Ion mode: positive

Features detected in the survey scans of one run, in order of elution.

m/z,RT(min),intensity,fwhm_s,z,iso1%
434.374,17.33,4.1e1,5,-,-
472.385,17.33,3.7e1,4,-,-
628.552,17.34,1.3e2,6,-,-
513.420,17.34,1.1e2,3,-,-
684.591,17.34,1.0e2,4,-,-
588.552,17.34,1.0e2,3,1,60
371.289,17.34,8.6e1,7,-,-
439.396,17.34,8.4e1,10,-,-
732.528,17.34,8.2e1,3,-,-
595.594,17.34,7.7e1,5,-,-
421.348,17.34,7.6e1,10,-,-
702.698,17.34,6.5e1,19,-,-
603.565,17.34,6.2e1,4,-,-
554.442,17.34,6.1e1,5,-,-
666.685,17.34,6.0e1,3,-,-
633.488,17.34,4.7e1,4,-,-
424.369,17.34,1.2e2,13,-,-
672.539,17.34,8.1e1,5,-,-
535.505,17.34,7.5e1,3,-,-
633.622,17.34,7.3e1,5,-,-
565.558,17.34,6.9e1,4,-,-
711.607,17.34,6.4e1,13,-,-
652.538,17.34,4.7e1,3,-,-
690.556,17.34,4.2e1,5,-,-
507.456,17.35,1.3e2,19,-,-
520.476,17.35,1.2e2,8,-,-
688.559,17.35,8.4e1,4,-,-
464.414,17.35,8.3e1,9,-,-
490.430,17.35,8.0e1,18,-,-
511.495,17.35,6.5e1,12,-,-
637.658,17.35,5.2e1,7,-,-
611.641,17.35,4.2e1,2,-,-
625.656,17.35,3.9e1,7,-,-
596.606,17.36,1.3e2,7,1,45
568.576,17.36,1.2e2,16,-,-
506.463,17.36,1.2e2,10,-,-
650.659,17.36,1.0e2,30,-,-
616.587,17.36,1.0e2,14,-,-
555.464,17.36,9.5e1,7,-,-
423.353,17.36,8.2e1,7,-,-
748.560,17.36,6.5e1,11,-,-
381.321,17.36,6.3e1,6,-,-
663.659,17.36,6.2e1,5,-,-
667.559,17.36,5.7e1,7,-,-
514.439,17.36,5.7e1,4,-,-
730.575,17.36,4.3e1,8,-,-
587.488,17.37,1.1e2,4,-,-
646.628,17.37,1.1e2,5,-,-
537.511,17.37,8.4e1,2,-,-
405.319,17.37,8.0e1,7,-,-
686.652,17.37,7.1e1,5,-,-
322.297,17.37,5.8e1,14,-,-
569.589,17.37,4.5e1,4,-,-
679.576,17.37,4.2e1,5,-,-
521.477,17.38,1.2e2,21,-,-
478.433,17.38,7.4e1,4,-,-
486.398,17.38,6.5e1,5,-,-
611.512,17.38,6.1e1,7,-,-
525.515,17.38,5.8e1,6,-,-
692.708,17.38,5.4e1,3,-,-
584.618,17.38,4.7e1,4,-,-
510.496,17.39,1.2e2,15,-,-
698.615,17.39,9.6e1,7,-,-
577.540,17.39,9.6e1,2,-,-
411.361,17.39,8.5e1,18,-,-
539.435,17.39,6.2e1,7,-,-
948.732,17.39,6.0e1,6,-,-
953.687,17.39,6.0e1,3,-,-
679.694,17.39,4.1e1,4,-,-
358.264,17.39,3.9e1,7,-,-
570.599,17.39,3.9e1,5,-,-
607.603,17.39,8.9e1,7,-,-
612.174,17.39,8.4e1,6,-,-
716.562,17.39,6.4e1,14,-,-
905.698,17.39,6.4e1,6,-,-
677.677,17.39,5.1e1,7,-,-
752.541,17.39,4.7e1,5,-,-
710.637,17.39,4.7e1,5,-,-
406.343,17.39,4.3e1,4,-,-
745.574,17.39,4.1e1,7,-,-
546.499,17.40,1.1e2,11,-,-
593.566,17.40,1.1e2,4,-,-
459.351,17.40,1.0e2,8,-,-
584.488,17.40,9.7e1,8,-,-
467.427,17.40,8.9e1,17,-,-
446.340,17.40,6.2e1,5,-,-
625.646,17.40,4.8e1,5,-,-
555.575,17.40,4.6e1,6,-,-
536.179,17.40,3.9e1,4,-,-
579.524,17.41,1.2e2,4,-,-
560.508,17.41,1.2e2,15,-,-
506.455,17.41,1.2e2,9,-,-
469.407,17.41,1.1e2,4,-,-
530.452,17.41,1.1e2,11,-,-
480.438,17.41,1.0e2,18,-,-
499.411,17.41,9.8e1,3,-,-
904.718,17.41,9.6e1,6,-,-
585.486,17.41,9.5e1,11,-,-
658.638,17.41,7.3e1,17,-,-
435.369,17.41,6.6e1,13,-,-
553.557,17.41,6.4e1,7,-,-
918.734,17.41,4.6e1,5,-,-
517.443,17.42,1.2e2,11,-,-
531.453,17.42,1.2e2,5,-,-
588.548,17.42,1.2e2,3,-,-
492.440,17.42,1.1e2,4,-,-
540.452,17.42,9.7e1,8,-,-
429.323,17.42,9.5e1,12,1,41
865.639,17.42,9.3e1,6,-,-
437.382,17.42,8.8e1,9,-,-
583.484,17.42,8.3e1,13,-,-
647.628,17.42,6.8e1,12,-,-
740.641,17.42,6.2e1,7,-,-
728.609,17.42,5.8e1,3,-,-
448.387,17.42,5.5e1,5,-,-
758.592,17.42,4.9e1,9,-,-
716.702,17.42,4.8e1,6,-,-
866.655,17.42,4.8e1,5,-,-
556.581,17.42,4.4e1,3,-,-
195.125,17.42,4.3e1,23,-,-
528.551,17.42,3.9e1,4,-,-
468.399,17.43,1.3e2,4,-,-
535.487,17.43,1.2e2,4,-,-
601.504,17.43,1.1e2,11,-,-
481.447,17.43,9.4e1,15,-,-
638.652,17.43,8.8e1,5,-,-
693.519,17.43,8.5e1,6,-,-
674.656,17.43,7.8e1,5,1,63
595.597,17.43,7.7e1,4,-,-
425.381,17.43,7.4e1,7,-,-
471.373,17.43,7.2e1,9,-,-
371.276,17.43,6.6e1,5,-,-
352.313,17.43,5.4e1,6,-,-
684.607,17.44,1.1e2,6,-,-
509.470,17.44,1.1e2,4,-,-
459.360,17.44,1.1e2,5,-,-
495.460,17.44,1.0e2,3,-,-
397.341,17.44,8.4e1,10,-,-
541.441,17.44,7.6e1,4,-,-
381.328,17.44,5.5e1,5,-,-
665.686,17.44,5.3e1,13,-,-
745.589,17.44,4.4e1,9,-,-
596.614,17.45,1.2e2,7,-,-
821.603,17.45,1.0e2,5,-,-
644.607,17.45,1.0e2,9,-,-
399.311,17.45,9.6e1,5,-,-
621.610,17.45,9.4e1,10,-,-
466.419,17.45,9.3e1,6,-,-
453.412,17.45,8.6e1,5,-,-
746.575,17.45,8.3e1,18,-,-
431.333,17.45,6.8e1,14,-,-
677.665,17.45,5.8e1,4,-,-
291.254,17.45,5.8e1,28,-,-
444.343,17.45,5.7e1,5,-,-
770.613,17.45,4.2e1,4,-,-
493.445,17.45,1.3e2,9,-,-
700.575,17.45,1.0e2,9,-,-
464.407,17.45,8.8e1,7,-,-
569.476,17.45,8.2e1,6,-,-
394.339,17.45,7.6e1,11,-,-
395.338,17.45,7.1e1,8,-,-
405.318,17.45,6.8e1,10,-,-
830.662,17.45,5.9e1,9,-,-
837.592,17.45,5.9e1,5,-,-
402.296,17.45,5.7e1,15,-,-
497.388,17.45,5.3e1,5,-,-
743.603,17.45,4.9e1,4,-,-
182.194,17.45,4.3e1,7,-,-
541.561,17.45,4.2e1,6,-,-
409.359,17.46,7.0e1,17,-,-
635.635,17.46,6.4e1,9,-,-
420.343,17.46,5.9e1,8,-,-
673.539,17.46,5.7e1,5,-,-
661.648,17.46,5.6e1,18,-,-
511.406,17.46,5.5e1,3,-,-
583.606,17.46,5.4e1,5,-,-
500.413,17.46,5.4e1,4,-,-
438.387,17.47,1.3e2,8,-,-
773.627,17.47,1.3e2,6,-,-
573.473,17.47,1.2e2,4,-,-
777.572,17.47,1.2e2,6,-,-
491.431,17.47,1.1e2,13,-,-
652.669,17.47,7.1e1,4,-,-
553.452,17.47,6.5e1,5,-,-
514.441,17.47,6.3e1,2,-,-
645.627,17.47,5.2e1,5,-,-
406.327,17.47,5.1e1,4,-,-
790.590,17.47,4.8e1,5,-,-
611.188,17.47,4.2e1,5,-,-
441.369,17.48,1.3e2,11,-,-
461.388,17.48,1.0e2,2,-,-
408.359,17.48,9.1e1,21,-,-
593.580,17.48,8.9e1,5,-,-
476.412,17.48,8.0e1,25,-,-
146.981,17.48,6.8e1,6,-,-
731.562,17.48,6.2e1,9,-,-
717.567,17.48,5.7e1,14,-,-
724.648,17.48,5.4e1,5,-,-
760.590,17.48,4.6e1,12,-,-
675.539,17.48,4.5e1,5,-,-
